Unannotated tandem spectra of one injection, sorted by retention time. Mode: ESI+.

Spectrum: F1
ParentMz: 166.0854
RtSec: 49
166.0846:999,
120.0797:672,
121.0804:88,
119.9747:49

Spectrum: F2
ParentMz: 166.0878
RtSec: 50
166.0845:999,
120.0800:722,
121.0839:86,
143.9965:81,
103.0547:75,
162.0038:54,
149.0575:46,
158.9845:43,
125.9878:32,
113.9619:25

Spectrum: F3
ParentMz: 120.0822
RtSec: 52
120.0807:999,
84.9495:133,
103.0546:126

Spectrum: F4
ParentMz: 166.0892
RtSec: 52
120.0805:999,
131.0490:82,
103.0561:43,
121.0816:43,
122.0648:42,
104.0542:37

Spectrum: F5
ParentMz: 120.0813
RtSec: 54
120.0793:999,
117.5083:139

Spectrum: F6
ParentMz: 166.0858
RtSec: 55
166.0860:999,
120.0794:902,
131.0486:86,
121.0809:51,
107.0478:41,
94.0737:30

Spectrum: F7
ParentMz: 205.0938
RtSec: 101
188.0714:999,
189.0742:153,
114.0548:79,
118.0630:72,
159.0896:71,
176.0194:55,
144.0825:52

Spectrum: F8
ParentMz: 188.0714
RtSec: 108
188.0675:999,
146.0575:108,
165.9761:73,
182.9047:70,
118.0697:64,
181.0213:31

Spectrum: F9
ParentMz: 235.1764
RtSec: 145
235.1800:999,
86.0954:200,
217.1050:59,
117.0671:55,
126.0329:43

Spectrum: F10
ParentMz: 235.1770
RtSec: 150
235.1799:999,
86.0966:140,
125.0462:20,
217.1159:15,
175.1174:11

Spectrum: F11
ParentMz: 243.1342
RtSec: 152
243.1314:999,
197.1270:475,
132.1020:463,
225.1254:280,
86.0918:160,
202.9803:99,
216.9699:85

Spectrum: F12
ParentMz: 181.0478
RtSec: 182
181.0515:999,
101.9805:203,
153.0479:136,
165.0925:64,
159.9758:56

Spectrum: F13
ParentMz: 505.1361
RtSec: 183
505.1292:999,
133.0975:187,
443.1710:154,
191.1396:143,
406.0848:138,
305.0427:135,
194.1583:129,
209.1446:129,
197.1204:127,
350.0854:116

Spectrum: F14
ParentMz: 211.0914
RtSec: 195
211.0945:999,
194.9972:147,
97.9937:113,
191.0709:101,
121.1029:86

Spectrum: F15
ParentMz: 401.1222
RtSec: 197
401.1213:999,
251.0933:180,
159.0769:172,
325.1041:136,
399.1538:136,
383.1571:108,
351.1101:105,
230.9063:94,
274.0851:83,
273.0577:64

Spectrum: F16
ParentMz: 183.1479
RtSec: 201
183.1464:999,
156.1377:590,
159.9660:312,
177.9790:130,
160.0800:120,
97.9665:115,
100.0750:115,
156.9236:25

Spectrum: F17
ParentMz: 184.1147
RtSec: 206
184.1126:999,
156.1361:373,
162.1017:282,
179.1037:176,
161.1034:156,
163.1164:106,
160.9638:100,
156.2057:41

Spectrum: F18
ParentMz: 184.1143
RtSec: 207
184.1155:999,
161.0969:351,
156.1376:242,
179.1074:161,
163.1119:146,
181.1224:146,
84.9597:123,
177.9717:113,
159.9734:102,
143.0887:100

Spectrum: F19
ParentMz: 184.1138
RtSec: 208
184.1152:999,
161.0972:406,
141.9580:114,
156.1380:100,
177.9805:83,
163.1204:81,
101.0460:63,
131.9733:59,
95.0162:54,
116.0070:48

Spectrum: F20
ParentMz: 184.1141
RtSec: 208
184.1135:999,
161.0974:849,
97.9690:298,
163.1154:276,
179.1078:261,
153.0614:220,
160.0610:214,
75.0267:203,
159.9680:203,
181.1264:145

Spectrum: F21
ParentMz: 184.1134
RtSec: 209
184.1156:999,
161.0991:370,
179.1078:228,
156.1386:226,
173.0522:139,
127.0967:123,
159.9698:123,
181.1304:123,
163.1125:107,
113.9626:105

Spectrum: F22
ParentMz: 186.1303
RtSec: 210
186.1295:999,
163.1148:789,
181.1228:394,
164.1184:163,
182.1312:163,
127.0908:152,
162.0991:140,
146.1113:113,
144.0913:81,
181.9496:59

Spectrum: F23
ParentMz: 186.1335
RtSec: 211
163.1146:999,
181.1210:267,
169.1166:176,
109.0630:124,
181.0155:118,
99.0596:115,
116.0039:105,
157.9781:98,
127.0927:94,
83.0839:93

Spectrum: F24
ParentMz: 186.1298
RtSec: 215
163.1122:999,
186.1310:609,
145.1038:235,
181.1262:168,
107.0563:132,
181.9467:129,
99.0816:121,
113.9651:102,
159.0061:99,
115.9665:86

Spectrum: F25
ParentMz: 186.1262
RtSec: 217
163.1135:999,
181.1237:612,
145.1035:364,
134.9932:172,
127.0977:170,
159.0024:170,
164.1165:162,
183.0233:157,
165.1079:139,
126.0483:129

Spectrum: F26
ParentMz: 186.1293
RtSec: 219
163.1131:999,
186.1271:715,
145.1029:199,
181.1202:124,
164.1156:119,
146.1012:96,
121.0960:84,
95.0146:82,
181.0052:74,
146.0666:69

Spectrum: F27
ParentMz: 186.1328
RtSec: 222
163.1129:999,
186.1316:575,
181.1273:261,
164.1086:216,
127.0975:180,
75.0252:116,
126.0357:112,
145.1101:105,
125.0935:94,
159.0106:71

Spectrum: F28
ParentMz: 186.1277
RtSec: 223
163.1145:999,
186.1308:320,
181.1260:143,
145.1082:94,
164.1184:58,
128.9516:52,
144.9881:47,
169.1250:46,
95.0143:39,
147.0875:35

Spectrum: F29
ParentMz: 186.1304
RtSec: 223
163.1129:999,
186.1313:593,
181.1259:368,
164.1150:140,
145.1060:120,
127.0900:68,
125.0646:62,
89.0395:47,
139.9875:42

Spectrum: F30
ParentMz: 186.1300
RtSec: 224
186.1287:999,
163.1137:930,
181.1255:228,
145.1031:118,
162.1025:109,
164.1146:107,
127.0954:99,
93.0333:92,
139.0731:62,
128.0928:59

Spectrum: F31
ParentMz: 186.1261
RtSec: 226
186.1298:999,
163.1164:795,
145.1021:583,
181.1277:368,
146.1105:161,
164.1178:137,
163.1846:59,
165.1135:56,
97.0719:43

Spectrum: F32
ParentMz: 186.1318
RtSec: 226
163.1149:999,
186.1308:752,
181.1297:411,
145.1052:147,
94.0350:97,
107.0496:94,
75.0233:75,
142.9683:66,
164.1164:61,
167.0783:60

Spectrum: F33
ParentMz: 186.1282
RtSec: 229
163.1138:999,
186.1279:782,
181.1225:294,
145.1057:102,
164.1158:102,
168.1190:59,
97.0447:58,
99.0620:51,
126.0999:51,
115.0567:49

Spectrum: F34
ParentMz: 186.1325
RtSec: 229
163.1137:999,
186.1310:668,
181.1232:355,
164.1154:122,
145.1037:68,
179.9821:59,
113.0539:58,
182.1248:57,
97.0469:50,
121.0678:49

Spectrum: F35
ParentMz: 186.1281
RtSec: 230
163.1137:999,
186.1313:922,
181.1281:559,
164.1139:248,
145.1048:122,
183.1393:89,
128.0930:57,
135.0758:57,
165.1172:54,
127.0902:53

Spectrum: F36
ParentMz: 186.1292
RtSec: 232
163.1130:999,
186.1301:905,
181.1236:531,
127.0938:274,
145.1021:105,
93.0352:82,
107.0492:82,
164.1144:73,
161.0943:65,
85.0630:55

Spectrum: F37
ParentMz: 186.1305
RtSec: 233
163.1142:999,
186.1303:772,
181.1245:395,
145.1001:145,
164.1106:127,
84.0894:67,
105.9349:67,
183.1245:59,
99.0649:55,
127.0918:51

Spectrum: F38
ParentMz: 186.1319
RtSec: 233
163.1150:999,
186.1290:845,
181.1224:262,
145.1033:107,
182.1267:88,
167.1001:82,
97.0523:65,
159.0544:65,
164.1164:60,
99.0620:58

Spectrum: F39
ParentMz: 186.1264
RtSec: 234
163.1141:999,
181.1256:458,
145.1026:118,
164.1189:108,
127.0944:81,
162.0069:71,
84.9551:69,
168.1170:69,
99.0616:61,
139.0812:57

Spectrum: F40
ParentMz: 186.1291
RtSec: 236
163.1134:999,
186.1330:597,
181.1266:177,
164.1113:165,
182.1262:101,
75.0238:96,
107.0550:95,
93.0319:59,
145.1078:58,
97.9885:50

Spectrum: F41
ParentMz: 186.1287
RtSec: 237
163.1142:999,
186.1290:626,
181.1253:398,
145.1049:124,
164.1229:105,
127.0937:80,
181.9575:51,
99.0594:44,
162.1084:44,
143.0920:43

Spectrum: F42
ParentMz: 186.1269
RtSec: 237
163.1149:999,
186.1298:999,
181.1253:606,
164.1143:152,
145.1027:129,
177.0164:102,
127.0971:89,
182.1284:81,
93.0379:59,
89.0438:53

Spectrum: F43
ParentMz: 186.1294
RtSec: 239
163.1136:999,
186.1290:756,
181.1270:281,
145.1009:117,
164.1157:104,
95.0183:63,
127.0930:54,
79.0207:45,
128.1017:33,
99.0612:32

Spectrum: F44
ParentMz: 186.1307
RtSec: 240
163.1139:999,
186.1287:689,
181.1257:437,
164.1165:180,
127.0910:145,
76.0252:54,
128.0933:52,
181.9442:42,
146.1008:41,
141.0905:40

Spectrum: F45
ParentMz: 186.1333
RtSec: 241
163.1135:999,
181.1267:454,
145.1033:122,
164.1147:111,
169.1183:67,
103.0546:47,
128.0934:40,
169.0815:39,
89.0404:37,
111.0578:34

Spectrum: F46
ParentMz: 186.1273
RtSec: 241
163.1130:999,
186.1296:907,
164.1153:217,
181.1223:169,
107.0516:57,
145.1033:35,
93.0368:32,
84.9587:31

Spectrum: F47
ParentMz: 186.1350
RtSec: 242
163.1147:999,
186.1311:564,
145.1052:266,
181.1266:150,
164.1162:115,
93.0342:65,
95.0142:59,
75.0269:56,
123.1135:56,
117.0718:45

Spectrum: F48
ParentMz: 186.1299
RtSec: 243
163.1146:999,
186.1295:879,
181.1263:177,
164.1169:170,
121.0666:105,
145.1025:68,
146.1071:51,
128.0964:45,
181.9560:36,
182.1199:36

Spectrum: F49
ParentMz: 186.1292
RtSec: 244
163.1147:999,
186.1312:835,
181.1247:344,
164.1180:202,
127.0925:159,
145.1056:124,
95.0159:98,
182.1228:56,
77.0063:44,
84.9630:40

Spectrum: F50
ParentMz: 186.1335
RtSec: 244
163.1128:999,
186.1298:699,
181.1234:405,
164.1187:227,
146.1035:87,
127.0944:76,
145.1038:67,
99.0451:41,
163.0018:37,
139.0836:37

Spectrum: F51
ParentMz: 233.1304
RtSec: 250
233.1295:999,
105.0679:234,
218.1089:156,
179.0931:121,
117.0712:118,
191.0856:107,
86.0974:100,
91.0560:98,
217.0797:83,
187.1078:67

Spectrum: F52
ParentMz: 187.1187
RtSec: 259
187.1215:999,
145.1001:239,
163.1146:225,
164.1133:139,
79.0192:122,
163.9382:119,
146.1048:117,
146.9283:106,
165.1102:106,
127.0951:44

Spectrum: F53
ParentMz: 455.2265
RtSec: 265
455.2206:999,
156.0582:107,
324.2285:107,
415.2559:98,
306.0012:97,
404.8691:97,
267.1122:82,
176.0970:76,
211.0921:70,
404.9461:68

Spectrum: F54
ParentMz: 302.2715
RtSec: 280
266.2449:999,
284.2561:456,
236.2360:323,
267.2556:317,
285.2618:125,
250.2260:85,
183.1690:69,
119.0483:66,
147.0755:63,
105.0679:60

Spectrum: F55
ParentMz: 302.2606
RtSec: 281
266.2443:999,
200.1973:190,
267.2552:175,
206.2092:133,
248.2352:129,
285.2056:124,
103.0780:116,
236.2489:110,
284.2531:95,
246.2211:93

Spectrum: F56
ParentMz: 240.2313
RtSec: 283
240.2291:999,
103.0055:159,
81.0715:115,
221.1592:115,
163.0903:112,
197.9865:88

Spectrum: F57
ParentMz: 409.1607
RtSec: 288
409.1664:999,
244.1360:99,
209.1549:97,
143.1051:79,
177.0543:57,
211.2127:56,
356.1821:51,
365.2086:43,
363.0302:41,
260.3224:39

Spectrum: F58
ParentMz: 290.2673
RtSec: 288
242.2505:999,
254.2481:704,
288.2113:450,
91.0560:429,
205.0027:415,
195.1320:359,
84.9572:338,
238.2267:338,
143.1029:331,
186.1308:324

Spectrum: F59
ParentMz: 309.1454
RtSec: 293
309.1478:999,
163.0717:336,
157.1048:279,
116.0563:203,
147.0833:191,
161.0630:191,
137.0559:185,
215.1015:157,
133.0614:154,
277.1254:142

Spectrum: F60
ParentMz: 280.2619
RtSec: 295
280.2599:999,
278.2471:127,
250.2509:104,
263.2340:94,
194.8630:82,
233.9470:76,
93.0698:68,
260.2374:51,
253.0976:48,
261.2396:45

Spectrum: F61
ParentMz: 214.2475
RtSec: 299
195.1337:999,
149.9385:565

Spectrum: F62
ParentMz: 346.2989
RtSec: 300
227.2003:999,
346.2937:526,
237.0487:146,
249.0582:112,
185.1168:108,
287.8464:97,
251.1683:93,
244.1368:85

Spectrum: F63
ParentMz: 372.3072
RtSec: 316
253.2175:999,
372.3124:730,
268.2655:165,
176.0816:118,
215.1304:116,
331.0563:105,
252.9342:102,
255.2213:82,
265.2103:68,
217.1131:53

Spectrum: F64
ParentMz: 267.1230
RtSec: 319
119.0461:999,
267.1199:885,
113.0601:331,
95.0490:196,
166.1032:160,
199.0637:160,
120.0526:138,
245.1331:131,
177.0350:123,
251.2007:123

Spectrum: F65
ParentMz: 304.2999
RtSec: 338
302.3084:999,
266.2879:630,
91.0520:585,
209.1200:477,
180.9693:346,
212.2383:295,
272.0648:284,
285.2796:278,
284.2800:216,
257.9997:182

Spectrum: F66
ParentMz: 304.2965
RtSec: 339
304.2987:999,
302.3084:112,
212.2376:69,
240.9795:42,
192.9397:27,
284.2928:25,
96.0842:21,
285.2901:21,
213.2445:14

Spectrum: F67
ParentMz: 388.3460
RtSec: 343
269.2460:999,
97.9892:89,
386.3279:87,
270.2579:72,
105.0724:68,
371.3336:67,
203.1053:57,
249.1107:57,
262.1470:57,
369.1585:48

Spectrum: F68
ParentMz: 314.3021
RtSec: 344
296.2944:999,
297.2955:460,
314.2990:289,
278.2841:230,
107.0837:184,
294.2034:153,
176.1231:138,
279.1555:114,
91.0476:105,
297.1572:101

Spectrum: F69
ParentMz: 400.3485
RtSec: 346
281.2458:999,
282.2493:178,
296.2926:46,
355.1438:42,
283.2572:42

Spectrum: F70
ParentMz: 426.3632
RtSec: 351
307.2658:999,
308.2731:462,
111.0809:353,
198.9820:306,
299.9764:283,
234.0574:226,
357.1430:222,
383.9966:222,
307.8693:189,
421.0116:179

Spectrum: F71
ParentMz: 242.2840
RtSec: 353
242.2816:999,
141.0894:72

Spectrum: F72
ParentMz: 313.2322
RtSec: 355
313.2318:999,
311.1516:188,
117.0751:162,
311.2710:140,
225.1148:134,
279.2256:124,
297.2932:104,
195.0894:76,
168.0372:74,
165.1241:71

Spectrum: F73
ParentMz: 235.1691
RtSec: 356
101.0601:999,
217.0531:804

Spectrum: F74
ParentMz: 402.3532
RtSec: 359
283.2641:999,
402.3496:715,
284.2667:379,
269.2472:193,
283.1210:113,
285.2724:82,
200.0379:77,
263.0464:77,
297.2899:71,
292.1125:68

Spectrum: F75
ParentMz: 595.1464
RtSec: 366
577.1306:999,
578.1361:298,
385.0845:218,
193.0523:188,
386.1061:113,
595.1536:112,
325.0714:92,
294.2389:88,
411.0944:88,
359.0765:86

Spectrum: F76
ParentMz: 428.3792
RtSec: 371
309.2777:999,
428.3734:906,
310.2819:192,
311.2793:31

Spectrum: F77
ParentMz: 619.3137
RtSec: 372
619.3102:999,
540.0064:251,
499.3643:216,
413.9811:155,
289.9416:121,
331.9608:115,
227.9255:90,
287.9479:89,
290.9297:79,
455.9836:77

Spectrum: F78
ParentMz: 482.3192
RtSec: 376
283.2624:999,
284.2707:94,
309.2785:90,
285.2717:63,
402.3541:49,
177.0894:48,
331.2335:40,
403.3643:39,
310.2938:37,
386.0619:36

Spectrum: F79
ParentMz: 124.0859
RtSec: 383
124.0874:999,
124.0341:193,
123.0910:153,
123.2815:38

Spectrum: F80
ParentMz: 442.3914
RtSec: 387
309.2737:999,
315.1790:282,
310.2732:250,
143.1042:184,
323.2876:162,
140.0651:146,
210.1158:146,
153.0904:141,
428.2176:139,
168.0643:136

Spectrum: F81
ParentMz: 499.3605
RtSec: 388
499.3603:999,
421.3542:214,
330.2088:202,
422.3543:107,
343.2545:103,
493.2533:103,
497.2729:101,
460.1069:91,
433.1895:84,
364.8257:80

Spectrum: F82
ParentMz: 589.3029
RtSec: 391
589.3006:999,
587.4055:111,
195.1034:103,
573.3872:96,
239.0777:93,
571.3591:90,
133.0878:88,
569.3516:84,
177.0865:79,
261.0977:77

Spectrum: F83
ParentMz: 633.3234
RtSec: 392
633.3223:999,
513.3726:84,
553.3605:50,
514.3652:48,
515.3785:46,
553.4242:37,
231.1547:34,
292.1773:34,
111.0767:31,
569.0202:31

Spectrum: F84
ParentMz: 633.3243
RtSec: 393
633.3270:999,
513.3798:48,
239.0898:38,
287.1627:29,
553.4253:29,
353.1855:29,
301.0916:27,
392.2371:26,
514.3824:26,
107.0844:25

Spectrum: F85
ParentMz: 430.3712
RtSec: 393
311.2932:999,
312.2958:176

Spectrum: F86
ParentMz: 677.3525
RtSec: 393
677.3493:999,
557.4014:98,
471.3513:62,
558.4072:56,
221.1351:44,
265.1051:42,
177.1179:40,
107.0674:38,
597.4620:34,
271.2585:34

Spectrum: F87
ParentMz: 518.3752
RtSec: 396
518.3722:999,
357.2181:185,
114.1404:159,
207.1341:155,
287.1436:143,
303.0277:122,
375.2327:111,
369.2266:108,
491.3045:104,
255.0399:97

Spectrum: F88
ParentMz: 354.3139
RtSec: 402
331.3004:999,
332.3077:633,
313.2881:453,
314.2947:363,
99.0672:225,
123.1149:198,
352.2198:198,
349.3033:195,
189.1205:174,
167.0448:159

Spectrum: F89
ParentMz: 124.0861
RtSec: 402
124.0864:999,
124.0385:218,
123.0882:128

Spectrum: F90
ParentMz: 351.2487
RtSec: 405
113.1395:999,
115.0852:907,
313.2885:907,
269.1603:526,
287.1551:500,
261.2210:486,
179.0440:473,
293.1763:473,
326.2325:289

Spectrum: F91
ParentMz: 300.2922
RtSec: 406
300.2886:999,
135.1219:231,
245.2160:220,
239.2275:150,
257.2514:139,
283.2577:139

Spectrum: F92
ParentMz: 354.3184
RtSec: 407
331.3041:999,
354.3162:896,
131.0868:250,
313.2809:140,
349.3095:138,
332.2943:131,
97.0498:115,
295.2783:105,
122.0725:96,
155.1038:91

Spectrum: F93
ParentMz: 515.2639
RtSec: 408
515.2608:999,
513.3550:169,
177.1333:94,
203.1381:92,
455.3158:91,
311.2961:84,
313.2242:81,
239.1568:77,
231.0977:75,
166.0621:74

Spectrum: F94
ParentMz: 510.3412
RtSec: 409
311.2952:999,
510.3477:630,
327.2023:336,
103.0567:112,
312.2964:111,
165.0886:78,
244.0797:78,
451.3593:77,
221.1358:75,
133.0831:73

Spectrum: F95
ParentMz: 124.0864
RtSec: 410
124.0889:999,
107.0581:150

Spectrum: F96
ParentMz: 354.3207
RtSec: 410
331.3032:999,
263.2366:354,
122.1082:314,
117.0712:306,
332.3065:302,
313.3015:243,
161.1342:235,
230.1318:207,
323.1770:207,
253.1404:203

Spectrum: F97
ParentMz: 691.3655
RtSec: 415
691.3677:999,
571.4152:69,
572.4158:55,
590.4214:29,
591.4454:27,
589.4159:26,
133.0808:21,
611.4496:19,
657.4200:18,
689.3892:15

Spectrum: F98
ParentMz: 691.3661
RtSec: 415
691.3663:999,
571.4186:80,
572.4182:35,
611.4717:23,
239.0877:22,
591.4316:15,
201.1163:13,
233.1536:12,
133.0871:10,
429.1806:10

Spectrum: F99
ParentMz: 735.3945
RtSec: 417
735.3942:999,
615.4445:134,
616.4574:59,
733.4599:34,
367.2180:25,
439.2908:24,
459.2778:24,
634.4768:22,
285.1044:22,
633.4467:21

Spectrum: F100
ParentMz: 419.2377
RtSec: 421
339.2859:999,
340.2758:182,
365.3008:118,
419.2326:104,
215.1756:100,
146.9813:98,
355.2582:95,
123.0415:91,
417.2530:89,
127.0749:82

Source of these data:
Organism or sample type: Homo sapiens
Acquired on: maXis
Preparation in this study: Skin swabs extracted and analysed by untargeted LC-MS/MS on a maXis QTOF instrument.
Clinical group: healthy
Material: skin swab
Project: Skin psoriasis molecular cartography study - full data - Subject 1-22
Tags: Skin, Psoriasis
